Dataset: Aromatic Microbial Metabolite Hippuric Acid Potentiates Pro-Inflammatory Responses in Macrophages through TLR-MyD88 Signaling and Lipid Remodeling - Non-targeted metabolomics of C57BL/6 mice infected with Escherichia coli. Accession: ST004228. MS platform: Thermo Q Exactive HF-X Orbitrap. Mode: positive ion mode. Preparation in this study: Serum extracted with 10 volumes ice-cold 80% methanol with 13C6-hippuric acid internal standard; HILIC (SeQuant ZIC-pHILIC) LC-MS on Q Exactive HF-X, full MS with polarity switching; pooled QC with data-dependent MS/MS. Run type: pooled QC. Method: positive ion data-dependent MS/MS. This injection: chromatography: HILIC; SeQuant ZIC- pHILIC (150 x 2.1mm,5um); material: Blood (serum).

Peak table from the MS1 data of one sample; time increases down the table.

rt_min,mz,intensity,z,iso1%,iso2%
8.53,170.0929,4.9e5,-,-,-
8.53,247.1295,4.9e5,-,-,-
8.53,121.5702,4.1e5,-,-,-
8.54,245.0806,2.1e6,1,11,-
8.54,206.1028,5.2e5,-,-,-
8.54,138.5999,3.4e5,-,-,-
8.56,104.1073,3.2e6,-,-,-
8.56,78.0674,1.1e6,-,-,-
8.56,205.1188,1.0e6,-,-,-
8.56,161.0925,3.9e5,-,-,-
8.56,331.1539,3.7e5,-,-,-
8.57,126.0102,7.8e5,-,-,-
8.57,126.0284,4.7e5,-,-,-
8.57,301.1328,3.5e5,-,-,-
8.58,120.0705,4.5e5,-,-,-
8.58,98.0604,4.3e5,-,-,-
8.60,191.1031,4.6e6,1,8,-
8.60,148.0043,2.9e6,-,-,-
8.60,162.1130,1.1e6,-,-,-
8.60,174.0766,5.0e5,-,-,-
8.60,302.1350,3.4e5,-,-,-
8.61,376.0518,1.7e6,-,-,-
8.61,127.0194,1.4e6,-,-,-
8.61,145.0447,7.2e5,-,-,-
8.61,617.1812,6.4e5,-,-,-
8.61,393.0784,5.1e5,-,-,-
8.61,688.5892,3.8e5,-,-,-
8.62,258.1021,5.3e6,-,-,-
8.62,167.0490,4.7e6,-,-,-
8.62,127.0217,2.5e6,-,-,-
8.62,258.0991,2.2e6,-,-,-
8.62,108.0117,1.6e6,-,-,-
8.62,259.3230,1.1e6,-,-,-
8.62,126.0265,8.4e5,-,-,-
8.62,126.0119,7.6e5,-,-,-
8.62,447.1635,6.8e5,-,-,-
8.62,126.4350,5.1e5,-,-,-
8.62,86.0966,5.1e5,-,-,-
8.62,327.0087,4.5e5,-,-,-
8.62,125.6113,4.3e5,-,-,-
8.62,126.0156,3.7e5,-,-,-
8.62,536.1664,3.7e5,-,-,-
8.64,258.0763,1.3e6,-,-,-
8.64,98.9844,9.5e5,-,-,-
8.64,126.0346,5.5e5,-,-,-
8.64,391.2848,4.5e5,-,-,-
8.64,248.1134,3.9e5,-,-,-
8.64,251.0473,3.4e5,-,-,-
8.65,126.0253,2.5e6,-,-,-
8.65,626.0820,1.7e6,1,24,23
8.65,445.1638,1.4e6,-,-,-
8.65,336.0881,1.0e6,-,-,-
8.65,361.0880,6.7e5,-,-,-
8.65,64.7780,5.6e5,-,-,-
8.65,58.0653,5.1e5,-,-,-
8.65,292.1569,4.5e5,-,-,-
8.65,169.0448,3.1e5,-,-,-
8.66,184.0739,4.9e6,1,8,-
8.66,446.1602,4.6e6,-,-,-
8.66,90.0552,4.3e6,-,-,-
8.66,259.1078,2.7e6,-,-,-
8.66,280.0926,2.5e6,-,-,-
8.66,362.0845,2.5e6,-,-,-
8.66,125.0002,2.3e6,-,-,-
8.66,145.0500,2.1e6,-,-,-
8.66,256.9065,1.0e6,-,-,-
8.66,64.7774,6.9e5,-,-,-
8.66,444.1527,6.1e5,-,-,-
8.66,58.0647,5.9e5,-,-,-
8.66,99.0444,5.2e5,-,-,-
8.66,193.1341,4.5e5,-,-,-
8.66,404.5111,3.2e5,-,-,-
8.68,501.0668,1.8e6,-,-,-
8.68,97.0288,1.5e6,-,-,-
8.68,98.9845,1.0e6,-,-,-
8.68,233.1139,9.2e5,-,-,-
8.68,284.1071,9.1e5,-,-,-
8.68,247.1405,7.4e5,-,-,-
8.68,518.0936,4.8e5,-,-,-
8.69,64.5272,6.1e6,-,-,-
8.69,258.1170,5.8e6,-,-,-
8.69,309.1298,5.2e6,1,14,-
8.69,386.1471,4.3e6,1,14,-
8.69,85.0287,3.8e6,-,-,-
8.69,258.0784,1.5e6,-,-,-
8.69,60.0811,7.1e5,-,-,-
8.70,63.0912,3.3e6,-,-,-
8.70,174.0878,2.5e6,-,-,-
8.70,127.0393,1.6e6,-,-,-
8.70,206.0487,1.1e6,-,-,-
8.70,258.1460,9.8e5,-,-,-
8.70,256.9099,8.7e5,-,-,-
8.70,259.3199,7.7e5,-,-,-
8.70,404.0118,7.6e5,-,-,-
8.70,405.0099,7.0e5,-,-,-
8.70,276.0751,5.4e5,-,-,-
8.70,155.1071,3.5e5,-,-,-
8.72,133.0741,4.9e6,-,-,-
8.72,114.0553,1.5e6,-,-,-
8.72,199.2009,9.6e5,-,-,-
